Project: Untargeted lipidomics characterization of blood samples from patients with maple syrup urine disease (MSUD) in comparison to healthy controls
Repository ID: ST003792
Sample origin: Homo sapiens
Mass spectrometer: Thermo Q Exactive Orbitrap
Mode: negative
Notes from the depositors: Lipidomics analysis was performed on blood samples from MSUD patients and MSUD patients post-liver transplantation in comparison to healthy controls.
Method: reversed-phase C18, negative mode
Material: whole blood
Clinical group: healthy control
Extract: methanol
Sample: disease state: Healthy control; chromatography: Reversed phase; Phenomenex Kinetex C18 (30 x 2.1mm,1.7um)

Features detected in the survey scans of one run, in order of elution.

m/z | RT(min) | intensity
467.2865 | 2.74 | 1.4e5
937.4854 | 2.74 | 1.3e5
850.5240 | 2.74 | 1.2e5
862.5818 | 2.74 | 1.1e5
766.4780 | 2.74 | 7.9e4
407.2654 | 2.74 | 7.7e4
555.4424 | 2.74 | 4.7e4
756.9074 | 2.74 | 3.8e4
531.4420 | 2.74 | 2.3e4
727.9048 | 2.74 | 1.7e4
738.4727 | 2.74 | 1.7e4
901.5451 | 2.75 | 8.2e4
913.4851 | 2.75 | 7.5e4
842.5559 | 2.75 | 7.4e4
899.5324 | 2.75 | 3.3e4
505.4262 | 2.75 | 2.0e4
852.5394 | 2.76 | 1.3e5
474.3624 | 2.76 | 1.1e5
797.5167 | 2.76 | 1.0e5
1099.0442 | 2.76 | 9.5e4
383.3532 | 2.76 | 9.5e4
742.4442 | 2.76 | 7.4e4
524.2766 | 2.76 | 7.0e4
898.5814 | 2.76 | 6.4e4
805.4402 | 2.76 | 4.6e4
518.3615 | 2.76 | 4.4e4
346.1774 | 2.76 | 3.1e4
1196.5783 | 2.76 | 2.7e4
875.5309 | 2.76 | 2.3e4
465.3059 | 2.76 | 2.1e4
687.4615 | 2.76 | 2.0e4
335.2957 | 2.77 | 1.3e5
792.4940 | 2.77 | 1.3e5
1149.6902 | 2.77 | 1.3e5
411.3845 | 2.77 | 1.2e5
1123.5495 | 2.77 | 2.8e4
185.1109 | 2.77 | 1.9e4
469.2456 | 2.78 | 2.0e5
187.0967 | 2.78 | 1.8e5
917.4794 | 2.78 | 1.2e5
